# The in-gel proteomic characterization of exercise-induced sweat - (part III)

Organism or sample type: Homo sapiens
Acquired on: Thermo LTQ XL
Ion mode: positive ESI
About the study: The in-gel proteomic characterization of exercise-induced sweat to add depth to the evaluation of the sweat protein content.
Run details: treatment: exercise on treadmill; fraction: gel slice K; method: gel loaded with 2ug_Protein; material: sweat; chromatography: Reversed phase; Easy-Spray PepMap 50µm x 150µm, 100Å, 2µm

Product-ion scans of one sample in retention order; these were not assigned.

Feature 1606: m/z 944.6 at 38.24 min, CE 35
344.1: 4;
375.4: 5;
439.2: 8;
457.3: 11;
488.4: 4;
542.4: 4;
552.3: 16;
555.5: 3;
570.3: 20;
601.4: 3;
698.6: 7;
769.5: 2;
779.6: 29;
797.6: 100;
922.2: 3;
923.5: 17;
925.9: 3;
926.5: 7

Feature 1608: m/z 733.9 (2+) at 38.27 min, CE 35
536.8: 9;
554.6: 7;
575.4: 18;
579.4: 16;
609.9: 11;
611.8: 7;
618.9: 23;
620.5: 10;
645.7: 13;
654.5: 29;
659.4: 52;
668.5: 100;
716.1: 13;
822.6: 6;
921.6: 15;
973.6: 7;
1034.7: 15;
1149.7: 12

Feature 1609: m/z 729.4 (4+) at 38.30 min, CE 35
560.8: 39;
610.6: 33;
684.2: 100;
711.0: 58;
711.6: 39;
741.5: 28;
748.3: 76;
766.7: 28;
869.8: 47;
878.5: 44;
889.7: 92;
890.4: 30;
898.1: 99;
898.8: 36;
909.5: 26;
954.1: 51;
962.4: 40;
963.1: 40

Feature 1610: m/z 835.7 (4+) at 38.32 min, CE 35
653.3: 9;
758.6: 56;
759.7: 16;
765.0: 15;
765.8: 21;
803.4: 19;
816.8: 12;
817.7: 27;
818.4: 15;
822.4: 100;
855.4: 16;
896.6: 15;
991.9: 13;
1009.7: 13;
1068.4: 16;
1077.2: 42;
1283.0: 9;
1291.8: 23

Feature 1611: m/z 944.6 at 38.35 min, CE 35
344.3: 3;
375.5: 5;
421.3: 3;
439.4: 7;
457.3: 14;
488.3: 4;
542.3: 4;
552.3: 16;
570.3: 18;
601.5: 3;
698.4: 8;
769.7: 3;
779.6: 27;
797.5: 100;
922.0: 3;
923.5: 23;
926.2: 3;
926.8: 9

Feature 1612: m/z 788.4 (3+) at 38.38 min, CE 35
694.0: 10;
731.7: 27;
735.6: 21;
744.3: 23;
756.1: 45;
756.7: 55;
758.3: 13;
762.6: 9;
766.2: 26;
770.1: 15;
770.9: 51;
771.6: 52;
776.4: 10;
779.9: 100;
780.5: 45;
858.5: 11;
876.5: 11;
1060.6: 9

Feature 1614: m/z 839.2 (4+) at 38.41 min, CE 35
758.6: 62;
764.7: 25;
770.6: 76;
808.3: 43;
820.5: 18;
821.7: 32;
825.4: 15;
826.1: 100;
854.3: 14;
860.3: 31;
896.6: 17;
987.8: 14;
998.7: 17;
1156.5: 17;
1199.6: 45;
1200.5: 28;
1298.8: 23;
1299.5: 13

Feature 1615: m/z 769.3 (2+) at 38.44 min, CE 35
520.5: 57;
633.3: 13;
665.8: 22;
675.2: 23;
694.4: 14;
740.3: 13;
741.6: 18;
750.3: 78;
751.4: 88;
752.5: 14;
759.6: 23;
1000.5: 60;
1018.5: 100;
1078.9: 31;
1087.4: 15;
1105.8: 21;
1330.6: 13;
1348.7: 97

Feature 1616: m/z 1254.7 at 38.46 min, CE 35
552.4: 3;
586.2: 2;
620.3: 2;
636.4: 5;
699.0: 3;
699.7: 3;
722.5: 2;
749.4: 15;
767.4: 10;
835.4: 2;
862.5: 18;
880.6: 9;
1008.4: 6;
1071.5: 3;
1089.8: 29;
1107.8: 100;
1189.6: 3;
1236.8: 9

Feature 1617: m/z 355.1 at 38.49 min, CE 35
267.1: 100;
269.1: 3;
284.9: 19;
337.1: 6;
339.1: 5

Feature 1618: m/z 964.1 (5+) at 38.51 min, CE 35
903.3: 31;
931.7: 3;
945.7: 4;
946.7: 5;
1041.6: 3;
1074.6: 2;
1076.6: 4;
1094.5: 3;
1117.2: 4;
1147.5: 9;
1152.0: 19;
1203.7: 39;
1204.3: 100;
1207.7: 3;
1241.9: 9;
1270.6: 2;
1309.1: 9;
1332.6: 4

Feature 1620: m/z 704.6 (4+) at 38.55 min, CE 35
526.3: 16;
535.5: 27;
585.0: 46;
632.5: 12;
641.0: 18;
641.7: 32;
668.0: 13;
677.0: 24;
683.0: 22;
686.3: 18;
687.2: 13;
732.7: 69;
768.2: 100;
824.7: 76;
857.7: 30;
874.2: 54;
891.0: 27;
960.2: 24

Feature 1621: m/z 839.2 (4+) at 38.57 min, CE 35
661.8: 15;
758.5: 84;
759.5: 12;
764.8: 27;
770.7: 100;
802.4: 12;
808.4: 55;
821.8: 27;
825.7: 46;
826.3: 81;
854.4: 12;
860.5: 28;
896.6: 20;
998.7: 18;
1016.8: 22;
1077.4: 20;
1298.8: 17;
1299.5: 13

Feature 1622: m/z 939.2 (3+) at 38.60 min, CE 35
526.5: 46;
584.7: 46;
641.6: 52;
669.5: 67;
765.5: 64;
837.5: 87;
920.9: 69;
1074.5: 77;
1090.6: 49;
1168.8: 100;
1170.8: 48;
1236.9: 99;
1237.8: 70;
1281.8: 78;
1286.2: 57;
1336.0: 63;
1352.8: 69;
1452.0: 91

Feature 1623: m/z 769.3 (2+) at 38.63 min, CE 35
520.5: 28;
637.2: 29;
654.8: 28;
674.7: 53;
675.5: 19;
732.5: 30;
750.0: 44;
750.6: 100;
751.5: 85;
752.2: 22;
759.4: 29;
760.1: 44;
1000.5: 33;
1007.8: 34;
1018.5: 60;
1079.1: 28;
1238.0: 22;
1348.7: 40

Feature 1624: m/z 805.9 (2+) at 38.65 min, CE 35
357.3: 37;
470.5: 22;
545.2: 7;
555.2: 14;
573.3: 9;
600.1: 30;
619.5: 10;
787.4: 30;
788.4: 23;
790.8: 7;
1024.5: 11;
1038.7: 96;
1123.5: 23;
1141.6: 18;
1198.8: 100;
1236.2: 10;
1236.8: 12;
1254.7: 45

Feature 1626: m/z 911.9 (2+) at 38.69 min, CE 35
447.3: 34;
633.5: 9;
690.4: 28;
759.6: 13;
777.5: 100;
778.5: 8;
802.4: 11;
885.0: 11;
890.7: 11;
893.5: 13;
894.3: 83;
933.3: 20;
1028.5: 18;
1045.9: 11;
1046.6: 100;
1047.7: 9;
1133.4: 24;
1376.7: 44

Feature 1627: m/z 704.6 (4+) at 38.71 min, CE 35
526.5: 23;
535.3: 24;
576.0: 24;
585.1: 43;
618.8: 22;
641.6: 36;
668.0: 20;
676.9: 41;
683.2: 24;
686.4: 24;
687.2: 26;
732.5: 57;
768.2: 100;
824.8: 90;
874.1: 38;
874.7: 22;
890.8: 27;
960.3: 30

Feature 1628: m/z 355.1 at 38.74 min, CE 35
267.0: 100;
268.9: 2;
284.9: 20;
337.1: 5;
339.3: 4

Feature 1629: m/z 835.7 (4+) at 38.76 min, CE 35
559.3: 25;
758.6: 90;
759.7: 28;
765.0: 35;
802.8: 34;
803.6: 38;
817.3: 52;
818.2: 66;
818.8: 27;
819.8: 27;
821.8: 32;
822.5: 100;
855.6: 35;
1009.3: 33;
1010.0: 27;
1068.5: 27;
1077.1: 29;
1291.8: 41

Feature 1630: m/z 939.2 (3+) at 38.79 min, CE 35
669.5: 58;
765.5: 56;
837.8: 100;
893.5: 44;
917.3: 57;
920.8: 79;
921.6: 93;
926.8: 38;
1075.2: 41;
1168.8: 54;
1171.1: 35;
1172.1: 34;
1236.7: 56;
1237.9: 48;
1281.8: 35;
1451.9: 72;
1453.1: 39;
1463.9: 43

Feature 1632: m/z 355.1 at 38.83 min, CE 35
267.0: 100;
269.0: 2;
284.9: 19;
337.1: 5;
339.1: 4

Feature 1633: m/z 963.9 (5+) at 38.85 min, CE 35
653.7: 6;
746.5: 6;
903.5: 35;
911.0: 7;
911.8: 6;
941.5: 4;
945.8: 6;
949.9: 4;
1076.6: 4;
1135.8: 4;
1147.9: 6;
1152.2: 22;
1159.2: 4;
1172.3: 5;
1203.7: 25;
1204.4: 100;
1241.9: 4;
1308.8: 6

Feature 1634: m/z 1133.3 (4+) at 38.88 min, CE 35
1076.4: 27;
1080.4: 15;
1081.1: 9;
1113.7: 51;
1115.1: 22;
1115.8: 12;
1175.7: 11;
1213.8: 16;
1237.7: 17;
1261.2: 18;
1314.6: 28;
1348.3: 63;
1402.8: 15;
1426.3: 17;
1434.5: 9;
1440.6: 100;
1669.8: 75;
1670.6: 16

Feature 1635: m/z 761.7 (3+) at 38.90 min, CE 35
597.1: 28;
605.3: 19;
606.0: 30;
653.3: 40;
662.2: 28;
744.6: 39;
750.1: 74;
750.7: 75;
846.6: 19;
961.6: 80;
962.6: 22;
1004.0: 24;
1013.3: 28;
1060.6: 43;
1061.3: 34;
1069.4: 100;
1070.2: 53;
1074.7: 22

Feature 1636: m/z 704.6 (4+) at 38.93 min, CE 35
526.6: 36;
575.6: 30;
584.9: 41;
641.6: 51;
668.1: 34;
669.4: 24;
676.9: 38;
686.3: 59;
687.4: 34;
732.5: 48;
733.2: 28;
768.2: 100;
824.8: 83;
857.7: 35;
874.1: 68;
890.7: 38;
909.7: 31;
960.3: 45

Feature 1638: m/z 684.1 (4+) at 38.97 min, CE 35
276.1: 5;
440.3: 5;
571.5: 7;
578.6: 3;
595.9: 5;
625.0: 3;
666.4: 5;
667.5: 3;
674.4: 4;
675.2: 4;
716.4: 10;
754.1: 17;
772.6: 13;
773.3: 8;
777.8: 31;
783.5: 5;
814.7: 31;
820.5: 100

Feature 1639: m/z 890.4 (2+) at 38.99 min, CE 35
401.4: 41;
530.4: 76;
629.5: 29;
743.5: 66;
872.6: 100;
873.6: 80;
881.0: 39;
961.7: 26;
1075.7: 38;
1204.8: 41;
1232.7: 23;
1233.6: 21;
1250.6: 54;
1333.8: 56;
1334.9: 23;
1379.7: 32;
1492.6: 26;
1605.8: 30

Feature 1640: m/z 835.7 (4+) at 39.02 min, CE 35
661.8: 25;
758.6: 78;
759.7: 33;
765.1: 45;
765.9: 25;
788.8: 26;
802.7: 22;
803.6: 29;
817.5: 58;
818.2: 89;
819.6: 26;
822.0: 53;
822.6: 100;
855.6: 47;
991.7: 25;
1009.6: 68;
1012.3: 50;
1077.2: 30

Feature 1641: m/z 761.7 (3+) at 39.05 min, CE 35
531.4: 6;
602.3: 4;
605.8: 5;
611.5: 20;
612.3: 55;
613.4: 6;
629.5: 34;
630.4: 100;
631.5: 8;
653.3: 5;
743.5: 16;
744.5: 9;
750.4: 17;
961.6: 12;
1003.9: 4;
1060.6: 11;
1069.4: 15;
1070.1: 8

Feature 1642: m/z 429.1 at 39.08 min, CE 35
319.0: 6;
341.0: 100;
358.5: 13;
410.5: 6;
411.3: 5

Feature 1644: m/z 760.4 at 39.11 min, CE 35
383.2: 5;
443.2: 3;
496.2: 6;
512.3: 3;
530.3: 6;
546.4: 2;
583.3: 2;
593.3: 3;
594.3: 2;
601.3: 4;
611.3: 63;
629.3: 100;
724.6: 2;
741.8: 3;
742.4: 10

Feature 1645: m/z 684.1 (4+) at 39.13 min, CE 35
276.1: 4;
369.3: 4;
440.3: 5;
515.6: 4;
571.5: 6;
595.9: 4;
643.1: 3;
666.4: 4;
674.7: 5;
716.3: 13;
754.1: 13;
772.6: 12;
773.2: 10;
777.8: 34;
783.6: 4;
814.7: 31;
820.5: 100;
857.5: 3

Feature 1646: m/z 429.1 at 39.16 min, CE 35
319.0: 6;
341.1: 100;
357.6: 3;
358.6: 11;
410.1: 3;
411.0: 9

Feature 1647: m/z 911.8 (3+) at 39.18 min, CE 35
440.4: 22;
571.4: 31;
684.5: 35;
772.8: 24;
777.6: 25;
783.5: 47;
853.4: 20;
882.5: 39;
893.8: 52;
894.5: 30;
1016.4: 34;
1029.7: 36;
1046.0: 21;
1046.7: 100;
1073.9: 22;
1190.9: 44;
1221.4: 25;
1230.0: 23

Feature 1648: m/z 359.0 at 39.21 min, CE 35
212.1: 4;
245.1: 3;
268.1: 5;
269.1: 16;
270.0: 20;
271.0: 7;
287.0: 3;
288.0: 4;
312.3: 3;
313.2: 4;
315.1: 6;
318.2: 3;
327.1: 7;
331.1: 3;
340.3: 21;
341.1: 100;
342.2: 10;
358.9: 7

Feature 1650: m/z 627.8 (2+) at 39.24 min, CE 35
247.2: 33;
375.3: 67;
463.9: 30;
488.3: 30;
507.1: 21;
601.4: 29;
609.0: 25;
610.0: 20;
618.8: 50;
730.5: 45;
749.4: 22;
767.3: 26;
843.6: 18;
862.5: 48;
880.5: 89;
944.7: 52;
1008.6: 88;
1107.7: 100

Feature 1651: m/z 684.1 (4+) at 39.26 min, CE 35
276.1: 5;
369.3: 4;
440.3: 4;
571.4: 7;
624.4: 3;
665.5: 5;
666.5: 6;
667.4: 4;
674.8: 6;
716.4: 11;
754.1: 13;
772.4: 10;
773.2: 9;
777.8: 31;
783.6: 4;
814.7: 32;
820.5: 100;
857.5: 4

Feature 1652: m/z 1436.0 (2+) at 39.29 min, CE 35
770.0: 6;
932.2: 11;
991.1: 7;
1072.0: 3;
1094.2: 9;
1153.1: 6;
1193.1: 9;
1234.0: 3;
1256.5: 8;
1274.0: 15;
1346.0: 2;
1355.1: 27;
1412.9: 5;
1495.7: 2;
1579.7: 8;
1597.9: 5;
1615.8: 100;
1818.9: 4

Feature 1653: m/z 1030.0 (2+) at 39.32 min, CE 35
546.5: 26;
716.5: 10;
769.5: 11;
883.1: 13;
928.6: 95;
929.6: 24;
943.6: 15;
985.7: 16;
1011.4: 13;
1012.4: 100;
1113.5: 15;
1116.6: 40;
1117.8: 31;
1131.5: 18;
1229.4: 15;
1230.6: 12;
1401.9: 34;
1402.9: 11

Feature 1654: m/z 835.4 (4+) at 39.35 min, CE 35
380.0: 23;
605.6: 23;
758.6: 73;
759.7: 59;
765.6: 100;
780.1: 21;
780.7: 26;
803.2: 42;
817.4: 29;
818.3: 32;
822.1: 57;
822.7: 50;
932.6: 26;
1009.0: 75;
1009.9: 34;
1065.5: 22;
1204.5: 19;
1291.5: 32

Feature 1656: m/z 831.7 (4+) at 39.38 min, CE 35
596.7: 17;
653.2: 22;
758.6: 39;
773.1: 29;
780.3: 18;
798.3: 26;
814.2: 30;
816.6: 31;
818.6: 100;
850.4: 20;
882.2: 17;
932.7: 19;
944.4: 22;
1001.9: 90;
1058.4: 35;
1069.3: 19;
1108.6: 20;
1283.9: 22

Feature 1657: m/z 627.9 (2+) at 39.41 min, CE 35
247.1: 26;
375.3: 50;
463.9: 16;
488.4: 22;
507.2: 20;
601.5: 30;
609.1: 24;
610.2: 19;
619.0: 41;
730.5: 36;
749.3: 23;
767.4: 25;
843.6: 17;
862.4: 44;
880.6: 68;
944.7: 37;
1008.5: 100;
1107.7: 83

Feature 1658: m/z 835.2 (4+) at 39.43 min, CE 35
596.6: 20;
758.5: 56;
759.6: 49;
765.4: 99;
780.1: 35;
797.2: 19;
803.1: 61;
817.8: 30;
820.1: 24;
822.3: 100;
855.2: 22;
932.6: 27;
951.2: 17;
1008.9: 87;
1045.8: 18;
1065.5: 31;
1204.0: 24;
1291.4: 33

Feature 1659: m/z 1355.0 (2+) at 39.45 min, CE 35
770.3: 7;
808.6: 2;
910.1: 5;
932.3: 8;
991.0: 7;
1071.9: 8;
1094.4: 11;
1193.0: 13;
1274.1: 31;
1412.7: 4;
1495.7: 2;
1579.8: 11;
1615.9: 100;
1777.9: 11;
1819.1: 4

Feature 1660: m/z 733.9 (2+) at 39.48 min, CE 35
575.5: 18;
579.4: 14;
609.9: 11;
611.7: 10;
618.8: 19;
620.5: 11;
645.7: 10;
650.7: 12;
654.4: 25;
659.5: 54;
668.5: 100;
711.8: 9;
715.2: 9;
715.9: 14;
724.6: 9;
921.6: 11;
973.6: 7;
1034.7: 14

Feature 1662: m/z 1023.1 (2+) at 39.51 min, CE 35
389.2: 7;
748.6: 13;
752.5: 16;
770.5: 20;
918.6: 10;
923.3: 9;
1178.8: 7;
1275.8: 100;
1276.9: 48;
1297.7: 8;
1386.7: 13;
1387.9: 6;
1403.9: 13;
1404.9: 6;
1518.9: 18;
1520.0: 10;
1543.9: 8;
1657.0: 11

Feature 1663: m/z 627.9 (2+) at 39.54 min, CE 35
247.1: 30;
375.3: 62;
463.9: 44;
488.3: 23;
507.4: 19;
545.5: 21;
601.4: 21;
610.2: 18;
619.0: 47;
730.5: 43;
749.4: 18;
767.4: 35;
843.6: 23;
862.5: 41;
880.5: 77;
944.7: 45;
1008.5: 100;
1107.7: 91

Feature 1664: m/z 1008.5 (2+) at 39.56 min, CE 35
758.5: 29;
836.8: 100;
845.6: 20;
932.6: 62;
933.6: 16;
942.5: 14;
951.2: 63;
951.8: 74;
971.6: 52;
972.6: 18;
990.6: 32;
991.5: 19;
1045.7: 55;
1046.8: 20;
1084.8: 26;
1201.9: 53;
1203.0: 26;
1314.9: 14

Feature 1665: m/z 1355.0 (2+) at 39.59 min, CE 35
770.3: 7;
808.5: 3;
909.9: 3;
932.2: 9;
991.1: 9;
1094.4: 7;
1153.2: 8;
1193.1: 13;
1265.0: 4;
1274.1: 25;
1337.1: 3;
1412.7: 3;
1579.8: 6;
1597.9: 6;
1615.9: 100;
1778.0: 7;
1818.7: 2

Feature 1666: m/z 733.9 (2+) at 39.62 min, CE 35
575.5: 20;
579.4: 16;
602.1: 8;
609.9: 15;
611.9: 12;
618.9: 15;
620.5: 10;
645.4: 12;
650.6: 14;
654.4: 19;
659.4: 44;
668.4: 100;
715.4: 9;
716.3: 21;
724.9: 9;
921.6: 15;
1034.6: 16;
1149.8: 12

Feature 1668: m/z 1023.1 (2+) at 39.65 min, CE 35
502.4: 6;
748.6: 13;
752.4: 15;
770.5: 16;
918.7: 7;
923.3: 10;
1178.9: 7;
1275.9: 100;
1276.9: 42;
1297.6: 6;
1387.0: 12;
1387.8: 7;
1403.8: 12;
1518.9: 16;
1520.0: 11;
1543.8: 7;
1657.0: 9;
1658.0: 7

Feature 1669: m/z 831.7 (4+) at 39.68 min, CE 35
605.7: 29;
758.6: 78;
759.7: 38;
760.6: 30;
773.2: 72;
780.9: 40;
798.0: 31;
813.8: 39;
814.6: 38;
816.5: 53;
818.4: 81;
819.1: 76;
1001.7: 100;
1002.4: 53;
1058.5: 57;
1069.3: 46;
1109.0: 34;
1283.8: 35

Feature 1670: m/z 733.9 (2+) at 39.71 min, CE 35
487.6: 6;
575.4: 14;
579.4: 13;
610.1: 13;
611.6: 7;
619.1: 19;
620.7: 10;
645.6: 9;
650.7: 7;
654.6: 25;
659.5: 45;
660.1: 11;
668.7: 100;
716.3: 17;
725.0: 7;
921.7: 11;
1034.7: 12;
1149.8: 6

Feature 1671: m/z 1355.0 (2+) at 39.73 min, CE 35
770.7: 4;
910.0: 5;
932.4: 14;
991.0: 3;
1071.9: 5;
1094.0: 7;
1094.6: 3;
1111.9: 4;
1193.1: 16;
1265.1: 3;
1274.0: 33;
1282.3: 3;
1395.6: 3;
1412.8: 5;
1579.8: 5;
1597.7: 5;
1615.9: 100;
1778.0: 10

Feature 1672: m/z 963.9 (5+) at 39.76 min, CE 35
899.3: 5;
903.4: 31;
921.5: 8;
937.7: 5;
941.4: 8;
942.4: 9;
945.6: 14;
946.7: 11;
950.2: 6;
1073.6: 5;
1078.9: 6;
1134.9: 6;
1144.1: 7;
1147.6: 13;
1152.1: 14;
1203.9: 100;
1204.7: 41;
1308.9: 10

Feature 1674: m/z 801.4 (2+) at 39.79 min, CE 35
357.4: 42;
470.4: 48;
670.3: 7;
701.6: 5;
736.9: 6;
782.5: 13;
783.4: 19;
789.7: 6;
891.5: 5;
962.6: 8;
1033.2: 11;
1038.6: 7;
1132.5: 100;
1189.5: 8;
1227.5: 9;
1245.1: 24;
1245.7: 87;
1455.4: 8

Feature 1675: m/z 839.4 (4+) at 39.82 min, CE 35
590.5: 16;
758.6: 96;
759.6: 18;
764.9: 20;
770.2: 27;
770.9: 90;
808.0: 26;
808.7: 58;
821.3: 31;
822.1: 20;
826.0: 100;
826.9: 24;
860.7: 50;
896.6: 32;
998.8: 29;
1016.6: 16;
1077.5: 19;
1299.2: 28

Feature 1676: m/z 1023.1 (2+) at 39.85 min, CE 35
642.4: 7;
748.7: 10;
752.5: 13;
770.4: 16;
918.6: 7;
923.4: 14;
1004.8: 11;
1005.7: 6;
1275.8: 100;
1276.9: 50;
1386.9: 16;
1404.0: 11;
1404.9: 6;
1518.9: 13;
1519.9: 8;
1543.9: 6;
1657.0: 8;
1658.0: 7

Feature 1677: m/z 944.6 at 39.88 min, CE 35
439.2: 9;
457.2: 18;
488.5: 6;
552.0: 8;
552.6: 8;
570.4: 19;
698.4: 8;
779.6: 27;
797.6: 100;
829.5: 9;
830.4: 7;
904.0: 6;
908.3: 6;
911.6: 7;
922.2: 8;
923.6: 22;
925.9: 9;
926.7: 17

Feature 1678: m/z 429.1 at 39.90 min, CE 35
319.0: 6;
341.1: 100;
357.7: 3;
358.7: 9;
410.2: 3;
411.1: 8

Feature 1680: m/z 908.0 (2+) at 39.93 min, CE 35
560.2: 5;
571.3: 3;
629.3: 5;
647.4: 5;
665.4: 4;
673.4: 5;
699.5: 7;
742.4: 13;
760.4: 25;
761.5: 5;
778.4: 11;
1037.7: 100;
1038.7: 24;
1098.6: 3;
1150.7: 8;
1237.8: 5;
1324.8: 11;
1325.9: 4

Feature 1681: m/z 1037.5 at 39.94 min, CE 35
339.2: 13;
571.4: 39;
614.3: 21;
642.4: 13;
664.5: 22;
699.4: 52;
711.5: 32;
716.3: 16;
728.6: 25;
809.5: 16;
810.5: 61;
873.5: 18;
874.5: 33;
891.6: 67;
909.5: 28;
1002.6: 14;
1019.8: 88;
1020.7: 100

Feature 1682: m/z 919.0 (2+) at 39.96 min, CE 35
730.4: 10;
772.6: 9;
787.2: 18;
800.6: 11;
897.3: 14;
901.8: 9;
931.6: 12;
1037.6: 17;
1041.8: 8;
1042.7: 11;
1059.7: 100;
1060.7: 23;
1172.8: 12;
1259.8: 20;
1346.9: 50;
1347.9: 18;
1459.9: 13;
1527.9: 9

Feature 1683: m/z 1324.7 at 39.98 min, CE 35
571.4: 8;
664.4: 4;
699.4: 16;
711.3: 4;
728.5: 6;
809.6: 5;
810.5: 10;
873.7: 4;
891.5: 10;
1019.8: 8;
1020.7: 17;
1037.7: 100;
1150.8: 12;
1160.6: 6;
1178.7: 8;
1289.7: 4;
1306.7: 24;
1307.8: 28

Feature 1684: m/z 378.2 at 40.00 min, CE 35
237.2: 9;
265.0: 100;
333.2: 14

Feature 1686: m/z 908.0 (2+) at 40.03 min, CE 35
560.2: 6;
571.4: 3;
629.2: 5;
647.3: 6;
665.4: 3;
673.4: 5;
699.5: 8;
742.4: 13;
760.4: 27;
761.5: 4;
778.4: 11;
1037.7: 100;
1038.7: 27;
1098.6: 3;
1150.8: 8;
1237.8: 6;
1324.8: 12;
1325.9: 4

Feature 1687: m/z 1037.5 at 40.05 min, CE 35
339.2: 13;
571.5: 34;
614.4: 26;
664.4: 25;
699.5: 53;
711.5: 32;
728.5: 30;
809.7: 21;
810.5: 54;
873.7: 21;
874.6: 31;
891.6: 63;
909.5: 31;
950.5: 15;
1002.6: 14;
1019.1: 20;
1019.8: 85;
1020.7: 100

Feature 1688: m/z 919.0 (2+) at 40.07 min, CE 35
730.7: 17;
787.3: 23;
800.6: 16;
897.4: 23;
901.6: 13;
931.6: 9;
1037.7: 17;
1042.6: 12;
1059.7: 100;
1060.7: 47;
1172.8: 12;
1259.8: 21;
1260.8: 10;
1346.9: 46;
1347.9: 27;
1459.9: 12;
1461.0: 9;
1528.0: 10

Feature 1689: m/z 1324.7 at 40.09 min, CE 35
571.5: 9;
642.6: 5;
664.3: 6;
699.4: 17;
711.3: 5;
728.6: 7;
810.6: 12;
891.5: 12;
1019.7: 7;
1020.7: 16;
1037.7: 100;
1133.8: 4;
1150.8: 15;
1160.7: 6;
1178.6: 7;
1289.8: 5;
1306.8: 27;
1307.8: 27

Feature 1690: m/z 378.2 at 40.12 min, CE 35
237.1: 8;
265.0: 100;
333.2: 17;
360.2: 5

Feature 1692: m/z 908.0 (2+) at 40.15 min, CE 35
491.3: 2;
560.4: 4;
571.4: 3;
629.3: 4;
647.4: 5;
665.4: 3;
673.3: 5;
699.5: 6;
742.4: 11;
760.4: 22;
778.4: 10;
827.5: 3;
890.2: 3;
1037.7: 100;
1098.7: 2;
1150.7: 8;
1237.8: 6;
1324.7: 13

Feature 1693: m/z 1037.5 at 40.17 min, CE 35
339.3: 12;
424.3: 11;
571.4: 30;
614.5: 15;
664.4: 20;
699.5: 46;
711.5: 24;
716.4: 14;
728.5: 23;
809.7: 19;
810.6: 47;
873.5: 13;
874.4: 27;
891.6: 55;
909.6: 26;
924.5: 20;
1019.7: 81;
1020.7: 100

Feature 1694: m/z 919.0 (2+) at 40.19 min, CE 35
730.6: 12;
772.6: 10;
787.3: 14;
800.5: 14;
897.0: 13;
897.8: 10;
900.9: 19;
901.7: 12;
1037.7: 21;
1042.8: 12;
1059.7: 100;
1060.7: 29;
1172.8: 12;
1259.7: 20;
1346.9: 47;
1347.9: 16;
1460.0: 15;
1528.0: 12
